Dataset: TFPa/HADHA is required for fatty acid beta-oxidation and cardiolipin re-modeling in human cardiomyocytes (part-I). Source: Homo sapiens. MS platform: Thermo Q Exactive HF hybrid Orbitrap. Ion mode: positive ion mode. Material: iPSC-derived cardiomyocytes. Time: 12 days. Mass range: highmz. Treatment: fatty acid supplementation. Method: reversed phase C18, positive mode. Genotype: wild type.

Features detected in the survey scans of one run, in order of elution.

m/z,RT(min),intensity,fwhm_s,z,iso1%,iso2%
1568.967,9.12,1.2e5,8,-,-,-
1625.924,9.12,4.8e4,9,-,-,-
1417.997,9.12,3.0e4,10,-,-,-
1743.844,9.12,2.7e4,8,-,-,-
1399.967,9.13,3.3e4,8,1,94,-
1627.927,9.13,5.3e4,8,-,-,-
1421.948,9.14,4.1e4,9,1,85,-
1628.927,9.14,2.8e4,8,-,-,-
1492.929,9.18,8.9e4,7,-,-,-
1384.256,9.18,4.6e4,4,1,92,48
1527.009,9.18,4.4e4,9,-,-,-
1549.886,9.18,3.8e4,4,-,-,-
1469.941,9.18,9.1e4,3,1,95,-
1550.005,9.19,2.6e4,5,-,-,-
1550.888,9.19,4.2e4,5,-,-,-
1522.054,9.19,2.9e4,8,-,-,-
1543.447,9.20,5.5e4,4,-,-,-
1559.420,9.20,5.0e4,6,-,-,-
1688.803,9.20,3.4e4,4,-,-,-
1747.794,9.20,3.0e4,3,-,-,-
1519.038,9.21,2.5e5,10,1,81,38
1447.964,9.21,2.3e5,7,1,88,-
1634.859,9.21,1.9e5,7,1,106,78
1506.448,9.21,1.2e5,7,-,-,-
1491.933,9.21,1.1e5,7,-,-,-
1494.447,9.21,8.3e4,5,-,-,-
1691.813,9.21,7.9e4,8,1,122,-
1586.929,9.21,6.2e4,2,-,-,-
1751.768,9.21,5.9e4,7,1,94,90
1677.843,9.21,5.6e4,9,-,-,-
1563.883,9.21,4.9e4,4,1,92,-
1749.769,9.21,4.9e4,3,-,-,-
1696.822,9.21,4.7e4,9,-,-,-
1690.810,9.21,4.6e4,3,-,-,-
1572.424,9.21,4.5e4,5,-,-,-
1564.398,9.21,4.4e4,4,2,104,-
1551.891,9.21,3.9e4,7,2,107,-
1678.347,9.21,3.7e4,2,1,74,-
1551.009,9.21,3.6e4,5,-,-,-
1416.993,9.21,3.5e4,9,-,-,-
1674.339,9.21,3.2e4,3,2,128,-
1733.794,9.21,3.2e4,3,-,-,-
1593.377,9.21,3.2e4,3,-,-,-
1809.729,9.21,3.1e4,4,1,105,-
1545.055,9.21,3.0e4,6,-,-,-
1834.746,9.21,2.9e4,2,-,-,-
1692.328,9.21,2.9e4,3,1,103,-
1710.787,9.21,2.8e4,3,-,-,-
1838.739,9.21,2.6e4,3,-,-,-
1722.824,9.21,2.5e4,3,-,-,-
1806.732,9.21,2.5e4,2,1,103,-
1767.769,9.21,2.5e4,1,-,-,-
1495.454,9.21,1.3e5,5,-,-,-
1513.931,9.21,9.6e4,7,-,-,-
1638.878,9.21,9.1e4,8,-,-,-
1570.881,9.21,6.4e4,5,-,-,-
1647.363,9.21,5.4e4,8,-,-,-
1528.022,9.21,5.1e4,4,1,53,-
1483.954,9.21,5.0e4,4,2,92,-
1565.905,9.21,4.9e4,8,-,-,-
1665.338,9.21,4.7e4,7,-,-,-
1582.896,9.21,4.7e4,4,-,-,-
1723.801,9.21,4.6e4,2,-,-,-
1735.805,9.21,4.0e4,9,-,-,-
1612.863,9.21,4.0e4,8,-,-,-
1628.838,9.21,3.9e4,5,1,100,-
1632.379,9.21,3.9e4,2,-,-,-
1624.869,9.21,3.9e4,8,-,-,-
1617.376,9.21,3.7e4,3,-,-,-
1250.868,9.21,3.6e4,7,-,-,-
1759.800,9.21,3.4e4,4,-,-,-
1670.820,9.21,3.3e4,4,-,-,-
1622.360,9.21,3.3e4,2,-,-,-
1320.947,9.21,3.3e4,3,1,89,-
1712.812,9.21,3.3e4,2,-,-,-
1682.834,9.21,3.0e4,3,-,-,-
1503.434,9.21,3.0e4,3,-,-,-
1650.361,9.21,2.7e4,3,-,-,-
1621.887,9.21,2.6e4,4,-,-,-
1481.946,9.21,2.5e4,3,-,-,-
1687.341,9.21,2.5e4,2,1,105,-
1714.801,9.22,2.9e4,5,-,-,-
1761.802,9.22,2.7e4,3,-,-,-
1501.435,9.22,2.5e4,2,-,-,-
1739.806,9.22,2.5e4,3,1,80,-
1511.922,9.22,1.8e5,5,1,79,-
1633.855,9.22,1.7e5,8,-,-,-
1515.435,9.22,1.5e5,4,1,81,-
1493.448,9.22,7.1e4,4,-,-,-
1485.468,9.22,6.3e4,4,1,88,-
1643.891,9.22,5.7e4,4,-,-,-
1512.427,9.22,5.4e4,4,2,259,-
1552.901,9.22,5.3e4,5,-,-,-
1526.430,9.22,5.1e4,6,-,-,-
1603.378,9.22,5.1e4,2,1,69,-
1613.865,9.22,5.0e4,7,1,91,-
1705.834,9.22,4.5e4,9,-,-,-
1581.376,9.22,4.4e4,2,1,79,-
1611.859,9.22,4.4e4,5,-,-,-
1514.429,9.22,4.4e4,2,-,-,-
1601.404,9.22,4.0e4,9,-,-,-
1535.414,9.22,3.5e4,5,-,-,-
1695.320,9.22,3.5e4,2,2,245,-
1709.827,9.22,3.4e4,3,-,-,-
1511.441,9.22,3.1e4,1,-,-,-
1651.838,9.22,2.8e4,6,1,139,-
1525.908,9.22,2.6e4,3,-,-,-
1735.306,9.22,2.5e4,4,-,-,-
1576.401,9.23,1.6e5,4,1,102,65
1489.943,9.23,1.5e5,6,1,101,-
1504.443,9.23,1.4e5,4,2,97,-
1546.914,9.23,1.2e5,3,2,177,-
1637.871,9.23,1.2e5,8,-,-,-
1571.884,9.23,7.2e4,6,-,-,-
1555.910,9.23,6.9e4,5,-,-,-
1544.419,9.23,6.9e4,2,1,68,-
1573.403,9.23,6.6e4,2,1,79,88
1605.377,9.23,6.6e4,6,2,148,-
1567.932,9.23,6.3e4,5,-,-,-
1539.096,9.23,6.2e4,6,-,-,-
1592.877,9.23,6.1e4,6,1,87,-
1503.922,9.23,6.0e4,3,-,-,-
1536.929,9.23,5.9e4,7,-,-,-
1533.909,9.23,5.7e4,3,1,114,-
1523.416,9.23,5.5e4,3,1,87,-
1631.390,9.23,5.5e4,8,-,-,-
1631.867,9.23,5.3e4,1,-,-,-
1697.830,9.23,5.0e4,3,-,-,-
1615.379,9.23,4.8e4,5,2,200,-
1635.359,9.23,4.6e4,8,1,113,92
1706.323,9.23,4.5e4,6,-,-,-
1668.841,9.23,4.3e4,1,-,-,-
1664.333,9.23,4.1e4,4,-,-,-
1482.454,9.23,4.1e4,3,2,138,-
1583.887,9.23,4.1e4,5,2,126,-
1755.783,9.23,4.0e4,3,-,-,-
1595.386,9.23,3.6e4,5,-,-,-
1704.316,9.23,3.6e4,3,-,-,-
1492.440,9.23,3.5e4,3,-,-,-
1671.828,9.23,3.5e4,3,-,-,-
1611.378,9.23,3.4e4,3,1,104,-
1653.353,9.23,3.3e4,3,1,83,-
1744.815,9.23,3.0e4,4,-,-,-
1724.306,9.23,2.8e4,2,-,-,-
1765.797,9.23,2.8e4,2,-,-,-
1546.063,9.23,2.7e4,4,3,310,-
1686.812,9.23,2.6e4,1,-,-,-
1808.756,9.23,2.5e4,2,-,-,-
1736.806,9.23,3.6e4,9,-,-,-
1562.893,9.23,3.3e4,3,2,126,-
1733.308,9.23,2.5e4,2,-,-,-
1484.964,9.24,4.9e4,4,1,112,-
1653.834,9.24,4.2e4,3,-,-,-
1608.388,9.24,4.1e4,7,-,-,-
1553.406,9.24,3.9e4,4,1,90,-
1645.359,9.24,3.0e4,4,-,-,-
1527.913,9.24,6.5e4,3,-,-,-
1664.842,9.24,5.1e4,5,-,-,-
1556.416,9.24,4.9e4,7,-,-,-
1627.843,9.24,4.2e4,3,-,-,-
1763.795,9.24,2.5e4,4,-,-,-
1590.908,9.24,1.3e5,8,-,-,-
1646.874,9.24,5.9e4,8,1,128,-
1565.405,9.24,5.8e4,6,-,-,-
1553.114,9.24,5.6e4,5,1,84,-
1583.389,9.24,4.4e4,5,-,-,-
1537.429,9.24,4.3e4,8,-,-,-
1584.884,9.24,3.9e4,3,-,-,-
1630.857,9.24,3.7e4,3,-,-,-
1837.739,9.24,3.3e4,1,-,-,-
1657.362,9.24,3.1e4,6,-,-,-
1535.917,9.25,7.7e4,7,2,97,-
1616.884,9.25,6.3e4,2,1,158,-
1572.891,9.25,6.3e4,4,-,-,-
1586.398,9.25,6.3e4,7,2,127,-
1649.369,9.25,5.3e4,3,-,-,-
1592.416,9.25,4.7e4,6,-,-,-
1474.192,9.25,4.0e4,7,1,89,-
1540.434,9.25,3.9e4,6,2,210,-
1610.383,9.25,3.6e4,4,-,-,-
1643.366,9.25,3.0e4,5,-,-,-
1619.887,9.25,1.1e5,7,1,49,-
1514.934,9.25,1.1e5,6,-,-,-
1498.470,9.25,9.1e4,5,1,43,-
1618.386,9.25,7.7e4,8,-,-,-
1549.429,9.25,7.6e4,6,-,-,-
1569.877,9.25,6.9e4,6,-,-,-
1556.920,9.25,6.5e4,7,2,156,-
1587.397,9.25,6.3e4,6,1,88,-
1558.921,9.25,6.3e4,5,-,-,-
1470.125,9.25,6.2e4,4,-,-,-
1452.202,9.25,6.2e4,6,1,84,-
1581.912,9.25,5.9e4,7,-,-,-
1567.413,9.25,5.5e4,4,1,86,78
1579.414,9.25,5.5e4,7,-,-,-
1665.845,9.25,4.3e4,4,-,-,-
1640.366,9.25,3.8e4,3,2,113,-
1626.878,9.25,3.5e4,7,-,-,-
1690.843,9.25,3.4e4,1,-,-,-
1685.334,9.25,2.6e4,3,-,-,-
